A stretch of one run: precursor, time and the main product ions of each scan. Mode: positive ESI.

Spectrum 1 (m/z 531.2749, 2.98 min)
119.0859 0.60
133.0648 0.11
263.1279 0.10
307.1200 0.05
397.2009 0.12
411.1822 0.08
531.2736 1.00

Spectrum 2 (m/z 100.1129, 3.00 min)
53.0423 0.05
55.0582 1.00
83.0878 0.69
100.1144 0.56

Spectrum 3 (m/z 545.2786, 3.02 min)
165.0265 0.08
183.0411 0.14
228.9995 0.33
379.1056 0.10
435.1697 1.00
545.2772 0.19

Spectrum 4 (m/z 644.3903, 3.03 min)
100.1148 0.05
165.0262 0.05
183.0391 0.09
199.0920 0.04
229.0007 0.14
263.1276 0.06
371.1956 0.04
379.0992 0.08
435.1693 0.93
439.3513 0.05
469.3526 0.11
545.2838 0.43
609.4321 0.12
644.3915 1.00

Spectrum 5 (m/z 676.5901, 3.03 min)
100.1126 0.16
184.0779 0.03
559.4739 0.04
577.3436 0.02
577.4736 0.02
616.1779 0.41
676.5883 1.00

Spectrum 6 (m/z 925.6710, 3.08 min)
252.1956 0.17
383.2486 0.07
496.3235 0.39
498.3391 0.07
580.1323 0.06
581.3625 0.06
639.1544 0.08
640.1508 0.31
641.1755 0.24
641.3846 0.07
666.4254 0.32
668.4309 0.40
668.4560 0.17
668.5005 0.06
826.5162 0.36
826.5731 0.55
865.5817 0.27
925.6641 1.00

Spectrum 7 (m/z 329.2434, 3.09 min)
80.9710 0.01
98.9849 0.11
174.9898 0.04
176.9878 0.01
250.9914 0.02
251.0143 0.01
252.9962 0.07
270.1516 0.02
329.2424 1.00

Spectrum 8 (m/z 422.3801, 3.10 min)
100.1120 0.30
133.0841 0.16
135.0801 0.16
177.1099 0.05
223.1580 0.21
255.1299 0.17
310.2134 0.46
323.2186 0.50
404.2790 0.14
405.3600 1.00

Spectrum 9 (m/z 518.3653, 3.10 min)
324.1762 0.08
338.1989 0.25
338.2176 0.08
371.2457 0.33
398.2544 0.06
399.2729 1.00
445.1947 0.04
458.2446 0.14
458.2796 0.05
459.2475 0.28
501.2450 0.09
518.3704 0.44

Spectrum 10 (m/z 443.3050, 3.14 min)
309.2110 0.46
323.2251 1.00
383.2451 0.24

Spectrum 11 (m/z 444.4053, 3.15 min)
100.1126 0.33
309.2076 0.14
310.2120 0.35
323.2280 0.29
324.2284 1.00
384.2501 0.19
444.4045 0.15

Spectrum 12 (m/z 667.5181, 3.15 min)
309.2096 0.27
323.2252 0.21
383.2457 0.05
607.4946 0.16
667.5146 1.00

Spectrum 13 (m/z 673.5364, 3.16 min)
329.2419 1.00
367.2794 0.17
389.2612 0.07
613.5062 0.05
673.5285 0.59

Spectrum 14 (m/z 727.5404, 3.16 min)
309.2103 0.17
323.2270 0.08
383.2516 0.08
443.2669 0.19
607.4953 0.10
667.5156 1.00
727.5322 0.11

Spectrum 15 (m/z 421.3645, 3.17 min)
59.0627 0.02
113.0015 0.07
123.1188 0.03
143.1550 0.02
146.9818 0.01
169.0283 0.27
213.0916 0.02
294.1761 0.03
295.9896 0.01
309.2181 0.06
326.0404 0.06
338.2040 0.04
339.2053 0.12
380.2239 0.04
383.2544 0.02
421.3663 1.00

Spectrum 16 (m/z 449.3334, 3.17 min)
59.0652 0.07
104.9951 0.07
147.0211 0.09
243.0212 0.05
315.2314 0.14
367.2827 1.00
389.2575 0.37
417.1562 0.07
417.1677 0.06

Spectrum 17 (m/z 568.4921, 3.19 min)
121.1060 0.06
173.1275 0.04
279.2308 0.14
379.2901 0.05
417.3722 0.06
433.3700 0.06
451.3747 0.08
473.4414 0.04
487.4557 0.04
497.4364 0.30
505.4570 0.04
515.4428 0.31
533.4568 1.00
551.4638 0.36
551.4967 0.04
568.4885 0.28

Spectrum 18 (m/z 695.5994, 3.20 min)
116.1087 0.06
351.3090 1.00
580.5335 0.11
635.4026 0.05
635.4541 0.12
695.5986 0.41

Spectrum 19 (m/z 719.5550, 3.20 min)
184.0770 0.15
329.2531 0.07
383.2642 0.14
384.2493 0.25
413.2678 0.33
526.3337 0.25
657.4279 0.14
659.2904 0.42
659.5159 0.19
675.4946 0.46
684.4945 0.07
684.5377 0.36
719.5557 1.00

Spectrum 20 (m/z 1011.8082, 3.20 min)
667.5162 0.81
727.5208 0.11
727.5393 0.05
951.6205 0.04
951.6896 0.04
951.7735 0.06
1011.8114 1.00

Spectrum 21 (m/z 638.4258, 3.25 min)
59.0632 0.20
100.1128 0.01
582.2712 0.01
621.3111 0.03
638.4274 1.00

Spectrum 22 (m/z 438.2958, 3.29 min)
113.0002 0.16
169.0261 0.80
421.2711 1.00
438.2976 0.25

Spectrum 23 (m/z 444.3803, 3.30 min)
59.0649 0.46
100.1147 0.13
315.1920 0.12
324.2290 0.60
427.3014 0.21
444.3784 1.00

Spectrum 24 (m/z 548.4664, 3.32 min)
119.0864 0.35
133.0655 0.07
251.1987 0.04
263.1252 0.12
397.2037 0.15
411.1815 0.07
488.2354 0.04
531.2747 1.00
531.4330 0.15
548.4680 0.12

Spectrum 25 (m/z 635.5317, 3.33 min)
59.0621 0.13
59.0726 0.02
215.1439 0.02
337.1979 0.04
355.2186 0.27
515.3311 0.03
573.3945 0.04
575.3497 0.01
575.3921 0.03
599.4562 0.07
618.4181 0.04
635.5317 1.00

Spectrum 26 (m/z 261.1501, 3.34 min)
54.9882 0.10
98.9748 0.93
99.9772 1.00
101.0374 0.09
140.0023 0.25
158.9992 0.12
159.0338 0.35
159.9999 0.23
160.0340 0.18
200.0619 0.26
200.9783 0.07
201.0003 0.07

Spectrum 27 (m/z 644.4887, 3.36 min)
100.1127 0.18
100.1177 0.03
133.0874 0.07
177.0915 0.04
177.1134 0.08
220.1703 0.06
459.2838 0.50
545.2965 0.68
584.4128 0.13
644.4930 1.00

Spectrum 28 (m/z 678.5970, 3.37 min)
83.0873 0.05
100.1111 0.35
184.0736 1.00
561.4848 0.14
618.1647 0.54
618.1979 0.15
618.4468 0.39

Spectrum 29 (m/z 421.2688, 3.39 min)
169.0276 0.18
198.9521 0.31
240.9896 0.12
256.9697 0.15
257.0044 0.41
298.9673 0.10
326.0410 0.07
338.9666 0.11
386.3375 1.00
404.1392 0.16
404.3449 0.58
421.2678 0.12

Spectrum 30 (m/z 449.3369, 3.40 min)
59.0617 0.43
349.2004 0.05
366.2142 0.10
367.2875 0.07
449.3344 1.00

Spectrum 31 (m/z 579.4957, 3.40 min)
100.1131 0.06
119.0902 0.01
125.0924 0.02
155.1055 0.03
184.0776 0.03
385.3385 0.05
419.3505 0.04
433.3871 0.06
463.3756 0.04
519.3874 0.05
525.4522 0.09
525.4811 0.09
543.4662 0.05
543.4866 0.16
561.4701 0.17
561.4927 0.28
579.4919 1.00

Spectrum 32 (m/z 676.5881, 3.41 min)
100.1130 0.22
286.3103 0.03
557.1657 0.07
559.4653 0.06
577.4800 0.09
598.4320 0.03
616.1752 0.67
616.4370 0.06
676.5847 1.00

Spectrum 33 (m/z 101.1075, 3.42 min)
53.0447 0.04
55.0572 0.35
56.0608 0.73
59.0631 0.51
83.0891 0.08
84.0909 1.00

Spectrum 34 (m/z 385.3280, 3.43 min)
57.0756 0.20
59.0619 1.00
83.0502 0.25
88.1141 0.32
95.0876 0.26
100.1149 0.58
180.9750 0.15
242.1369 0.42
264.9626 0.22
324.3345 0.61
324.9487 0.24
324.9716 0.49
368.1573 0.52
368.3161 0.69

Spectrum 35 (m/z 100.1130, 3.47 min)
55.0579 1.00
83.0877 0.70
100.1146 0.55

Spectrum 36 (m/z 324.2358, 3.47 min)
69.0761 0.11
112.0799 0.06
146.0673 0.11
181.0632 0.07
195.1191 0.07
201.0440 0.10
223.1150 0.42
279.0885 0.38
282.1788 0.09
324.2348 1.00

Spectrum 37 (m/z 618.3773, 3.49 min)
88.0772 0.47
88.1135 0.55
119.0822 0.14
119.0921 0.11
133.0634 0.33
263.1193 0.06
307.1243 0.05
397.1905 0.30
411.1835 0.21
454.1783 0.17
500.1602 0.23
531.2762 1.00
559.1589 0.31
577.1876 0.12

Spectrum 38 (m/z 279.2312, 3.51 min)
88.1126 0.05
98.9762 1.00
149.0221 0.54
158.9960 0.66
159.0323 0.70
173.0508 0.06
201.0462 0.48
205.0818 0.05
219.0216 0.04
219.0556 0.21
219.0871 0.15
279.2318 0.07

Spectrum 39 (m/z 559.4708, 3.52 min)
499.3237 0.03
559.4670 1.00

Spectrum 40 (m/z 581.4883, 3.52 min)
59.0638 0.05
100.1157 0.07
259.2341 0.03
409.3726 0.02
482.2427 0.07
521.1823 0.04
521.3773 0.03
527.4821 0.04
545.5072 0.13
546.4878 0.01
563.4994 0.22
581.4913 1.00

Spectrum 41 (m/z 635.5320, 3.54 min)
59.0639 0.33
319.1988 0.05
337.2018 0.07
355.2163 0.20
515.3201 0.09
575.2230 0.13
575.3246 0.13
575.3618 0.16
575.4549 0.26
635.5381 1.00

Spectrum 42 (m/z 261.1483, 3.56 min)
96.9589 0.16
98.9745 1.00
99.9822 0.71
140.0001 0.73
158.9951 0.27
159.0304 0.07
160.0324 0.27
200.0199 0.30
201.0673 0.15

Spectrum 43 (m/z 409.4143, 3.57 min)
100.1128 0.16
149.0236 1.00
150.0238 0.53
167.0325 0.12
280.1698 0.06
303.1362 0.05
349.0484 0.07
391.2858 0.08
391.3695 0.04
392.2864 0.90
409.4102 0.20

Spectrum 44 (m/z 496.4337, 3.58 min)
100.1062 0.19
184.0754 0.42
283.1676 0.15
283.1831 0.34
414.2720 0.12
461.3514 0.17
496.4296 1.00

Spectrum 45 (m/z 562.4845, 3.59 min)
74.1003 0.06
88.1132 0.05
100.1139 0.18
125.0611 0.14
165.0942 0.06
207.1395 0.07
337.3298 0.12
403.3561 0.17
417.3855 0.07
427.3608 0.50
445.3662 0.28
463.3677 0.16
463.3877 0.45
502.2953 0.04
521.3734 0.04
526.4697 0.08
545.2786 0.15
562.4846 1.00

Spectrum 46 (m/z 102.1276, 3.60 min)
58.0681 0.08
60.0476 0.71
60.0840 0.16
74.0977 0.04
102.1295 1.00

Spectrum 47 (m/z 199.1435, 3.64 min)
57.9358 0.08
98.9612 0.36
98.9739 0.38
100.1128 0.16
116.9453 0.17
138.9656 0.18
140.0016 0.61
157.0931 0.24
157.9736 1.00
158.0101 0.46
180.9725 0.70

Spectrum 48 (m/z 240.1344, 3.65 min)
85.0420 0.29
85.0522 0.04
127.0852 0.47
149.0236 0.29
157.9784 0.04
180.9780 0.08
198.1301 0.16
198.1629 0.04
240.1343 1.00

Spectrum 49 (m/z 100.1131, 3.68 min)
55.0583 1.00
83.0883 0.66
100.1148 0.55

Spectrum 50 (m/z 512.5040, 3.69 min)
89.0551 0.05
100.1159 0.12
133.0640 0.10
133.0877 0.13
177.0907 0.38
177.1119 0.06
327.1982 1.00
379.3637 0.15
389.3257 0.21
417.3337 0.05
421.3410 0.08
421.3677 0.32
433.3749 0.06
452.3610 0.08
495.3766 0.43

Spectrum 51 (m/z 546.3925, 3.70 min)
83.0875 0.04
100.1146 0.25
165.0875 0.02
184.0710 0.06
417.1599 0.08
447.3871 0.04
512.3398 0.16
546.3853 1.00

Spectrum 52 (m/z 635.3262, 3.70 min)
159.0831 0.02
163.1098 0.07
215.1417 0.02
219.1738 0.10
223.0562 0.02
271.1995 0.03
279.1131 0.02
297.1165 0.05
361.0999 0.05
467.1281 0.10
523.1978 0.32
557.1430 0.03
573.1727 0.04
579.2587 0.38
594.1543 0.05
618.1721 0.03
618.1958 0.04
635.3269 1.00

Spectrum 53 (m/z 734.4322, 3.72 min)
100.1137 0.04
579.2583 0.03
616.1743 0.36
635.3233 0.20
674.1979 0.04
674.2350 0.05
674.2579 0.03
734.4270 1.00

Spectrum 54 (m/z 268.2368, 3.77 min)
83.0589 0.07
84.0821 0.07
108.0801 0.08
126.0889 0.28
134.0938 0.09
143.1550 1.00
149.0214 0.13
152.1006 0.07
167.0828 0.08
167.1220 0.05
185.1650 0.12
191.1543 0.19
209.1679 0.36
210.1318 0.12
226.1512 0.38
240.1690 0.12
251.1878 0.43
268.2392 0.58

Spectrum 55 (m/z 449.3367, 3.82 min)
59.0631 0.63
350.1690 0.08
449.3316 1.00

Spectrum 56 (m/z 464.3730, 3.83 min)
74.0981 0.75
88.1139 0.05
100.1130 0.13
100.1267 0.04
171.1405 0.05
223.0648 0.16
223.1596 0.04
250.1749 0.04
341.0122 0.07
343.0051 0.04
343.0185 0.08
363.1590 0.05
429.0906 0.33
447.1148 0.15
464.3779 1.00

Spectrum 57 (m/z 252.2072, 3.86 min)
101.0575 0.04
109.0390 0.16
123.0552 0.11
126.0710 0.14
150.1043 0.05
151.0491 0.08
151.0849 0.12
168.1116 0.77
169.0918 0.08
179.1071 0.14
210.1284 0.09
210.1600 0.56
235.1562 0.20
235.1672 0.73
252.2060 1.00

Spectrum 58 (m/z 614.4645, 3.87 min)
100.1154 0.02
133.0648 0.03
133.0908 0.01
177.0926 0.18
279.2331 0.02
281.2473 0.02
415.2275 0.04
429.2317 0.02
488.0672 0.02
489.0406 0.02
489.0620 0.02
494.3579 0.01
555.1650 0.05
563.3442 0.03
578.4282 0.02
578.4571 0.01
597.5005 0.02
614.4636 1.00

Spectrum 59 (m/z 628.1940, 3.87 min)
207.0319 0.07
223.0632 0.24
266.9980 0.23
281.0504 0.20
297.0843 0.09
341.0176 0.17
355.0682 0.81
371.1010 1.00
429.0904 0.16
445.1192 0.29
593.1511 0.05
611.1762 0.04
628.1955 0.59

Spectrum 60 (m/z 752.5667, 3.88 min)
152.1082 0.03
171.1044 0.01
184.0739 0.02
252.1956 0.05
270.2039 0.01
326.2288 0.01
417.1526 0.01
465.3557 0.02
483.3622 0.07
496.3279 0.13
514.3419 0.03
564.4675 0.06
582.4722 0.04
653.3231 0.02
692.3434 0.02
692.4154 0.02
734.5527 0.03
752.5651 1.00

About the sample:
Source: Homo sapiens
Sample: method: reversed-phase LC-MS, positive mode, QTOF; treatment: rest; clinical group: healthy control; material: plasma
Project: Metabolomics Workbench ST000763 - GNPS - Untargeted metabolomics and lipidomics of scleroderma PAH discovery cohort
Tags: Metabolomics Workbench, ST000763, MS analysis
